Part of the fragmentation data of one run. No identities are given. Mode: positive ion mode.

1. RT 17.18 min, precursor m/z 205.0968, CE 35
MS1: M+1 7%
{"data": [[188.1131, 100]]}

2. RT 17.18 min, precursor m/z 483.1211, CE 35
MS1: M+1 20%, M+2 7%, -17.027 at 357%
{"data": [[227.1728, 35], [260.2607, 49], [287.2747, 33], [321.1256, 100], [336.1495, 15], [382.1895, 21], [392.0525, 22], [433.8515, 34], [439.4564, 23], [442.4874, 40], [464.6748, 10], [465.9633, 96]]}

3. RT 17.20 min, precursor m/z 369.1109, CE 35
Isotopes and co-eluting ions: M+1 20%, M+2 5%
{"data": [[130.1385, 5], [174.2133, 3], [207.0766, 100]]}

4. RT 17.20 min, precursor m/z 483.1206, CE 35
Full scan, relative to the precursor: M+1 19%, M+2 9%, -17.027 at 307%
{"data": [[207.1441, 20], [283.0955, 16], [313.0074, 26], [321.2654, 49], [333.3691, 10], [393.0954, 32], [411.2086, 12], [460.8640, 42], [465.2951, 100], [473.8687, 18]]}

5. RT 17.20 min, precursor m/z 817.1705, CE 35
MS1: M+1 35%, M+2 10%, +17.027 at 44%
{"data": [[445.1621, 15], [453.4388, 34], [486.5228, 23], [584.4151, 59], [606.5086, 70], [636.6861, 39], [671.4980, 35], [673.0600, 67], [680.5832, 18], [686.7479, 99], [743.3068, 100], [794.8663, 15], [795.7643, 98], [800.7328, 50]]}

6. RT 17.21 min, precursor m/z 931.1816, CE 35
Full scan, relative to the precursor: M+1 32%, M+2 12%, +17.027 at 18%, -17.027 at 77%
{"data": [[387.1840, 31], [857.5864, 100]]}

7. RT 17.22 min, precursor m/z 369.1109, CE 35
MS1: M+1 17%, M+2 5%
{"data": [[130.0695, 5], [174.1599, 3], [207.0936, 100]]}

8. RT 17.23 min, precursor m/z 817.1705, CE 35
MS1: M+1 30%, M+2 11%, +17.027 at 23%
{"data": [[308.0986, 13], [326.2260, 24], [346.6791, 28], [380.2844, 9], [467.5605, 27], [607.4188, 32], [613.0895, 20], [618.3375, 34], [640.7736, 15], [675.1266, 65], [743.4700, 100], [794.8634, 52], [800.3963, 55]]}

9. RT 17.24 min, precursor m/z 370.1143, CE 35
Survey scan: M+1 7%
{"data": [[130.0683, 4], [131.1586, 5], [173.0970, 2], [174.0086, 3], [175.0908, 3], [207.1491, 55], [208.1267, 100], [250.2255, 6], [311.1735, 2], [316.3235, 2], [352.2031, 2]]}

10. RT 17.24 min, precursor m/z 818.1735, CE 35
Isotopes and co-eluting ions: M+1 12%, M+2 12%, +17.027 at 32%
{"data": [[472.1747, 10], [666.0713, 27], [679.8564, 62], [680.5795, 10], [722.5418, 20], [735.6445, 10], [736.3460, 73], [736.9980, 12], [744.2446, 23], [777.6851, 62], [786.4009, 100], [787.0497, 13], [800.9233, 16], [808.6005, 13]]}

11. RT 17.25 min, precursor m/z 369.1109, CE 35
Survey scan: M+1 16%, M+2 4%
{"data": [[130.1713, 4], [174.2083, 3], [207.0703, 100]]}

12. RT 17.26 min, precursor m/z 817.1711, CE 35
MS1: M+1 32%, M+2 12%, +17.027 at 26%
{"data": [[318.9847, 12], [369.2725, 33], [637.0262, 13], [672.9889, 40], [684.1807, 38], [686.8434, 100], [705.2620, 26], [734.9825, 78], [738.4720, 6], [742.9130, 89], [785.3985, 78], [786.0847, 41], [794.7287, 52], [799.4435, 29]]}

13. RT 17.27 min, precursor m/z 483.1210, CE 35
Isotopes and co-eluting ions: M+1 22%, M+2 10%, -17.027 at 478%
{"data": [[203.0951, 28], [245.0239, 25], [249.2599, 37], [304.1808, 37], [320.1326, 24], [321.1017, 23], [376.3644, 69], [424.0635, 22], [427.0633, 16], [428.8229, 100], [439.2314, 36], [446.2530, 29], [452.9364, 16]]}

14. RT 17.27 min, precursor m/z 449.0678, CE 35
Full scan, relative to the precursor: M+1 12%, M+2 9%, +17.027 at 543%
{"data": [[130.1124, 22], [174.0591, 3], [207.1222, 100], [249.1877, 5], [251.8673, 5], [287.1297, 14], [302.1536, 3], [303.2279, 7], [315.1030, 10], [368.8746, 88], [374.6750, 8], [388.3800, 4], [430.3059, 4], [431.2541, 5]]}

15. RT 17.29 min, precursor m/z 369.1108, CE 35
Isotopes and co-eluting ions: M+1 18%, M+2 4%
{"data": [[130.0894, 5], [174.0964, 3], [207.0496, 100]]}

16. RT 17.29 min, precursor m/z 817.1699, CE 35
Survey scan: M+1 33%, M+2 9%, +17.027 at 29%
{"data": [[456.1532, 17], [481.1293, 27], [571.3505, 10], [604.7973, 23], [626.4788, 29], [650.2371, 15], [672.0682, 35], [687.1635, 100], [688.1884, 22], [711.7390, 28], [771.4401, 15], [776.9627, 38], [795.0046, 28], [798.6064, 15]]}

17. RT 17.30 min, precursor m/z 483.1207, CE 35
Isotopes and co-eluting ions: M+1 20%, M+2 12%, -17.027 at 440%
{"data": [[240.1198, 16], [245.1061, 35], [307.1820, 20], [319.9778, 70], [320.9363, 25], [341.3456, 71], [353.7827, 13], [379.1286, 52], [383.2482, 22], [442.0535, 84], [447.3118, 13], [456.7236, 70], [465.0324, 21], [465.7366, 100]]}

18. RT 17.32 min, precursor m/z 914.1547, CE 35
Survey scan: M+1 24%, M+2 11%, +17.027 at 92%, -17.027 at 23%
{"data": [[690.1533, 100], [842.3477, 25]]}

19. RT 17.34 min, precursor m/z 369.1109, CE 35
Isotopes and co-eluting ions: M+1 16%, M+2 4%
{"data": [[130.1505, 4], [174.0988, 2], [207.0881, 100]]}

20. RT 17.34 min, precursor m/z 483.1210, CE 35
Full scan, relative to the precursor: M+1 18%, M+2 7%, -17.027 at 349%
{"data": [[215.1939, 4], [256.9941, 3], [320.9056, 37], [323.9761, 8], [335.8073, 12], [362.8718, 16], [383.0997, 9], [399.2480, 15], [421.3291, 8], [442.1264, 18], [458.4576, 6], [465.3580, 100], [466.0849, 25], [474.4223, 19]]}

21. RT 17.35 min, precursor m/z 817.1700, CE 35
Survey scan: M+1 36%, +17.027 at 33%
{"data": [[472.1068, 23], [613.2198, 30], [672.4366, 77], [685.8777, 27], [686.6175, 47], [687.4971, 100], [729.7744, 39], [734.1808, 78], [735.0085, 32], [741.9745, 29], [743.0906, 90], [743.7997, 25], [795.1086, 30], [798.6693, 57]]}

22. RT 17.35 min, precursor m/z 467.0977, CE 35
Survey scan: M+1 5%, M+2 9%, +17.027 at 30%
{"data": [[244.1288, 22], [301.9702, 23], [312.1895, 22], [328.3057, 15], [344.9816, 30], [346.0773, 48], [369.2544, 28], [369.8689, 100], [378.2997, 49], [385.3858, 18], [387.2646, 15], [396.2784, 18], [446.8445, 25], [450.4032, 18]]}

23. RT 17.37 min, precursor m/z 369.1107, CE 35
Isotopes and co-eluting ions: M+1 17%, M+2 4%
{"data": [[130.1191, 4], [174.1847, 3], [207.0978, 100], [249.1571, 2]]}

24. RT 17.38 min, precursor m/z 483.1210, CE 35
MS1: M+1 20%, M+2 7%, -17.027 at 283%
{"data": [[279.2182, 8], [291.2199, 11], [320.2707, 38], [321.0515, 11], [368.9899, 18], [376.7410, 9], [383.2129, 13], [385.7122, 12], [403.8964, 16], [454.1518, 8], [459.6656, 11], [465.2154, 100], [465.8168, 79], [469.8117, 21]]}

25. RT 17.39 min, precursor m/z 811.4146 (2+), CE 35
{"data": [[666.1687, 15], [679.8381, 20], [680.5113, 43], [722.7366, 14], [736.3234, 33], [736.9860, 100], [788.1400, 15], [788.9729, 8], [793.6977, 8], [1065.4611, 5], [1164.5006, 15], [1165.5300, 15], [1221.5778, 6], [1222.5857, 10]]}

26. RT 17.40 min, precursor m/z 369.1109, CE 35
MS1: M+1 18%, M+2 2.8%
{"data": [[130.0796, 5], [174.0963, 3], [207.1002, 100], [249.1753, 3], [352.0845, 2]]}

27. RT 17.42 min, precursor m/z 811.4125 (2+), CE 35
{"data": [[665.7924, 5], [666.4027, 6], [679.7345, 22], [680.4708, 34], [722.6451, 14], [736.6074, 100], [737.4548, 21], [788.0756, 17], [788.8834, 5], [793.4688, 6], [1065.4714, 9], [1164.5161, 13], [1165.5050, 13], [1221.5752, 6]]}

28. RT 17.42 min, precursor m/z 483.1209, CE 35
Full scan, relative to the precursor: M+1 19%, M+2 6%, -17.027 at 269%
{"data": [[179.0471, 6], [225.9901, 4], [244.8052, 4], [320.1660, 5], [376.8771, 5], [396.3869, 7], [406.1838, 6], [437.1006, 10], [441.8689, 11], [442.8900, 7], [450.9716, 4], [465.3053, 100], [466.1770, 17], [473.7677, 7]]}

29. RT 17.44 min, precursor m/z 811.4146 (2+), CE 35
{"data": [[666.1628, 11], [679.8068, 23], [680.5261, 30], [722.6645, 12], [736.6187, 100], [737.4759, 19], [787.8187, 9], [788.4530, 10], [793.2277, 6], [1065.4790, 8], [1164.5500, 16], [1165.5603, 11], [1221.6212, 6], [1222.5837, 6]]}

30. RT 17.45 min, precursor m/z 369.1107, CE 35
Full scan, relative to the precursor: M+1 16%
{"data": [[130.1722, 7], [207.0515, 100], [233.0790, 3], [249.1460, 8], [256.1838, 3], [284.2097, 2], [302.8845, 2], [315.1158, 3], [325.2079, 4], [327.2328, 17], [328.3034, 11], [333.3564, 3], [351.0931, 7], [354.1473, 3]]}

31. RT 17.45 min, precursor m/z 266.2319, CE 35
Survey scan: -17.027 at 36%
{"data": [[138.1606, 3], [166.0663, 10], [167.1147, 10], [174.2231, 8], [175.1143, 3], [201.9822, 62], [203.0715, 3], [220.0136, 4], [223.0356, 4], [238.0098, 100], [248.1915, 19], [249.2084, 10], [250.0827, 9], [251.1154, 21]]}

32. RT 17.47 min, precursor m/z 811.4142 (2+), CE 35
{"data": [[666.1737, 12], [679.7842, 21], [680.5794, 36], [723.0948, 9], [728.1513, 6], [736.6132, 100], [737.4476, 18], [788.4788, 18], [794.0053, 6], [1065.4502, 6], [1066.5165, 5], [1164.5602, 14], [1165.5410, 12], [1221.5448, 6]]}

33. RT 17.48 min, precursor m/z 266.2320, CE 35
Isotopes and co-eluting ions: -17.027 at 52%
{"data": [[138.1167, 7], [165.9660, 16], [167.1306, 8], [174.2104, 8], [202.0135, 42], [203.1795, 5], [224.9192, 7], [238.0580, 100], [239.1989, 4], [247.9696, 8], [249.0390, 9], [250.1462, 7], [251.0607, 23], [259.7346, 5]]}

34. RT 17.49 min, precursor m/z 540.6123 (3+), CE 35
{"data": [[259.4714, 6], [326.1638, 7], [347.2804, 100], [406.7729, 5], [412.0060, 7], [424.8362, 7], [439.3637, 10], [495.6761, 13], [496.3922, 10], [523.5158, 8], [615.4023, 6], [708.3182, 17], [736.4864, 53], [737.1885, 13]]}

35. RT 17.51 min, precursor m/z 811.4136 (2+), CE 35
{"data": [[666.1071, 14], [680.2399, 78], [722.6951, 18], [736.3855, 62], [737.0184, 100], [788.1821, 25], [793.0711, 8], [793.9967, 9], [801.8339, 8], [1065.4742, 8], [1164.5952, 18], [1165.6218, 15], [1221.5353, 7], [1222.5692, 6]]}

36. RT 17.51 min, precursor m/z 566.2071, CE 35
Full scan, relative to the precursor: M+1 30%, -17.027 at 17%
{"data": [[207.1387, 100], [225.0908, 62], [289.0433, 32], [308.3099, 22], [360.3270, 21], [385.3262, 22], [404.2341, 26], [485.2566, 25], [486.5135, 95], [494.4001, 20], [504.2468, 50], [512.7994, 37], [521.5445, 30], [531.2802, 43]]}

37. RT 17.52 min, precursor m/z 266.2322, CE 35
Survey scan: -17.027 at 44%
{"data": [[138.0814, 4], [166.1538, 13], [174.1425, 11], [201.9879, 65], [220.1814, 9], [225.1548, 6], [234.1843, 4], [237.9992, 100], [238.9950, 7], [248.2546, 8], [249.1246, 28], [249.8822, 8], [251.0433, 31], [256.8286, 9]]}

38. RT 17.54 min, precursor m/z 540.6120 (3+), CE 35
{"data": [[199.2658, 4], [347.1925, 60], [353.0360, 6], [410.4731, 4], [453.7410, 8], [480.9390, 6], [497.9322, 18], [509.8917, 12], [522.2386, 4], [523.1636, 8], [524.1614, 12], [526.0277, 6], [679.8713, 5], [736.6187, 100]]}

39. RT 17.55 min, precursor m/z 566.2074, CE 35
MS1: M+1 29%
{"data": [[207.1424, 55], [224.9960, 100], [270.9491, 6], [325.0599, 18], [385.9323, 29], [386.7316, 29], [422.2197, 15], [447.1989, 8], [449.4062, 6], [512.8571, 7], [530.5280, 11], [538.5078, 13], [547.1790, 12], [548.5982, 22]]}

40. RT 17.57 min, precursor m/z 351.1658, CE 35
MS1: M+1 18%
{"data": [[145.0192, 10], [158.1260, 59], [175.1357, 95], [177.0476, 100], [201.2029, 11], [273.2041, 2], [290.3091, 3], [291.1666, 17], [292.1578, 5], [307.2163, 3], [333.1567, 75], [334.1560, 94]]}

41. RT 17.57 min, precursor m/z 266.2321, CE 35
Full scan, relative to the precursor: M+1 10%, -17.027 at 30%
{"data": [[138.1653, 3], [165.9425, 7], [167.0615, 6], [174.1290, 4], [202.0091, 48], [221.1245, 5], [223.0793, 3], [224.9863, 6], [237.9315, 100], [239.0510, 9], [248.0536, 4], [249.0065, 4], [250.1040, 8], [251.1015, 17]]}

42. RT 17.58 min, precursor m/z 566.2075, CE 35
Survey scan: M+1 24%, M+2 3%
{"data": [[174.8983, 11], [207.2261, 78], [225.0852, 100], [325.1834, 10], [367.7903, 5], [368.9857, 7], [404.1413, 11], [464.1259, 8], [485.6819, 9], [529.6721, 8], [531.0491, 13], [538.3663, 15], [548.2750, 36], [549.5237, 19]]}

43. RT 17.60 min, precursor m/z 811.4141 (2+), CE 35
{"data": [[666.2298, 15], [680.1262, 50], [681.0247, 8], [722.6885, 11], [736.6276, 100], [737.4687, 24], [787.8311, 8], [788.5427, 15], [793.2752, 7], [802.1697, 5], [1065.5195, 6], [1164.5256, 12], [1165.5591, 12], [1221.6241, 6]]}

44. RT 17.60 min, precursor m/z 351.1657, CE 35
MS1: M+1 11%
{"data": [[116.1579, 3], [139.1591, 5], [145.1119, 10], [157.1030, 15], [158.1021, 58], [175.1444, 92], [177.0799, 100], [201.1174, 15], [291.1095, 11], [292.2523, 5], [307.1530, 3], [317.1693, 2], [333.1718, 66], [334.1773, 86]]}

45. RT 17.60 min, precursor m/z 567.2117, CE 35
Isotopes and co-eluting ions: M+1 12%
{"data": [[191.1338, 12], [208.2261, 36], [225.2158, 36], [226.0617, 100], [271.1800, 16], [390.1080, 15], [396.2562, 15], [405.2544, 11], [483.4586, 23], [520.9617, 22], [523.9970, 23], [547.1216, 38], [548.6721, 11], [549.5383, 52]]}

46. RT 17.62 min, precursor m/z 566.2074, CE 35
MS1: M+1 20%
{"data": [[207.2598, 49], [225.0117, 100], [324.8994, 36], [386.4198, 24], [474.8992, 29], [491.4422, 13], [497.9006, 17], [530.6332, 18], [531.2420, 13], [538.2026, 14], [547.9483, 24], [550.1437, 24], [552.7123, 18], [557.4046, 19]]}

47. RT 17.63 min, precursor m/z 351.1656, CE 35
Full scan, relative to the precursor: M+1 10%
{"data": [[145.1685, 8], [157.2000, 16], [158.1262, 54], [175.1566, 75], [177.1123, 100], [201.1325, 11], [272.3328, 2], [273.2556, 2], [291.1776, 10], [292.0718, 4], [307.2425, 3], [333.1786, 62], [334.2458, 73]]}

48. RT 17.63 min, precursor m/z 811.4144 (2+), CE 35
{"data": [[666.7100, 11], [680.2006, 50], [680.9867, 13], [722.7619, 17], [727.7049, 6], [736.7109, 100], [737.4624, 29], [788.5731, 22], [793.6583, 8], [801.8538, 6], [1065.5236, 7], [1164.5315, 13], [1165.5461, 19], [1222.6405, 6]]}

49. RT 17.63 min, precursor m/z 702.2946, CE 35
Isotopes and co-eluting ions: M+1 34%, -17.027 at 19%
{"data": [[219.1560, 100], [236.7813, 20], [245.0527, 8], [341.3102, 4], [358.2449, 5], [380.8079, 5], [522.3587, 5], [523.9128, 6], [535.8736, 4], [571.2913, 6], [621.8173, 4], [663.2269, 10], [684.2127, 6], [685.3816, 11]]}

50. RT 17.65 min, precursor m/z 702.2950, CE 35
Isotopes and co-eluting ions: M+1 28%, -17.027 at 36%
{"data": [[219.1742, 100], [236.8941, 34], [280.9667, 4], [299.9410, 5], [345.4264, 4], [358.2580, 6], [380.7555, 4], [511.3998, 4], [522.4410, 37], [537.3682, 11], [587.8381, 3], [626.6935, 3], [683.9698, 12], [685.3690, 18]]}

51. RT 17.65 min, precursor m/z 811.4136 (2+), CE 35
{"data": [[666.0572, 10], [680.1540, 46], [680.9930, 12], [722.6849, 12], [736.6245, 100], [737.4695, 23], [788.2662, 18], [793.1697, 7], [794.0213, 7], [801.9219, 6], [1065.5757, 6], [1164.5387, 14], [1165.5659, 14], [1222.6736, 6]]}

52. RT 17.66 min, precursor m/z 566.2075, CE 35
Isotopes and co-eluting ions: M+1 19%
{"data": [[207.0347, 19], [271.0751, 19], [308.2669, 35], [353.3733, 55], [387.9188, 69], [434.3479, 26], [437.1002, 19], [485.6879, 24], [492.1119, 19], [509.3521, 100], [531.2138, 19], [538.6225, 43], [551.8704, 34], [556.8487, 32]]}

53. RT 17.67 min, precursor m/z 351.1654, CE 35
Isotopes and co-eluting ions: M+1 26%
{"data": [[112.0648, 4], [139.1371, 6], [145.0780, 9], [158.1661, 68], [175.1251, 89], [177.0674, 100], [201.2271, 13], [273.2219, 2], [290.2318, 3], [291.0917, 12], [292.0552, 3], [307.1671, 4], [333.1508, 75], [334.1129, 88]]}

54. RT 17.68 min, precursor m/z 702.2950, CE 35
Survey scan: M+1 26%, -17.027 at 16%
{"data": [[201.2325, 4], [219.1967, 100], [234.8061, 2], [236.9469, 17], [358.1960, 3], [415.3519, 3], [429.1107, 3], [442.0432, 3], [503.0215, 3], [522.2324, 11], [573.0814, 2], [683.6894, 6], [684.4565, 10], [692.7273, 4]]}

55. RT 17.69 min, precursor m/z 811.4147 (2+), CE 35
{"data": [[666.1050, 12], [680.0871, 49], [680.9681, 9], [722.4627, 7], [723.0778, 8], [736.6319, 100], [737.5192, 15], [788.1248, 18], [789.0422, 6], [793.0945, 8], [1065.4346, 8], [1164.5298, 14], [1165.6038, 11], [1221.5260, 6]]}

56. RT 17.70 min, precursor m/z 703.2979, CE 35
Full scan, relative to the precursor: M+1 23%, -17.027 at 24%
{"data": [[219.2216, 100], [220.0769, 34], [237.0738, 25], [408.1466, 36], [437.0684, 25], [458.4482, 20], [503.5502, 24], [523.5889, 45], [541.1624, 25], [555.1445, 21], [587.3240, 46], [604.9797, 33], [655.1354, 37], [685.1314, 34]]}

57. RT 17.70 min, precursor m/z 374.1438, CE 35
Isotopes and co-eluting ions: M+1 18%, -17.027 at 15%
{"data": [[177.1135, 49], [180.1794, 6], [195.1043, 100], [211.9214, 3], [339.0878, 4], [356.1133, 4]]}

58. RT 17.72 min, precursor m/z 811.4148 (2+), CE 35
{"data": [[665.8538, 5], [666.5322, 10], [679.8179, 18], [680.4966, 34], [722.7162, 13], [736.6659, 100], [737.5325, 18], [788.1675, 16], [793.2280, 5], [1065.4878, 6], [1164.5725, 13], [1165.5718, 13], [1221.6062, 5], [1222.5789, 6]]}

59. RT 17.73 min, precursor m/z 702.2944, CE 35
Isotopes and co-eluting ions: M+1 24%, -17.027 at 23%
{"data": [[219.2015, 100], [358.1844, 13], [380.8943, 14], [423.9777, 9], [490.4457, 9], [521.4464, 9], [539.8984, 17], [571.2791, 15], [597.1818, 11], [615.9772, 8], [640.4631, 9], [666.4418, 8], [667.6525, 8], [684.4235, 13]]}

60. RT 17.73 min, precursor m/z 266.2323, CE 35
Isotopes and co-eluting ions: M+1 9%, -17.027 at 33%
{"data": [[138.0168, 7], [166.1490, 10], [167.0924, 14], [174.1667, 10], [201.9847, 52], [202.9249, 6], [222.1363, 2], [224.2822, 8], [237.9077, 100], [239.2071, 7], [248.2046, 5], [249.2561, 3], [250.0770, 4], [251.0681, 31]]}

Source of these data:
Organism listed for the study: Brassica oleracea var. capitata
MS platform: LTQ-FT (Thermo Fisher Scientific)
This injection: tissue: leaf; organism: Brassica oleracea var. capitata; cultivar: Teruyoshi
Project: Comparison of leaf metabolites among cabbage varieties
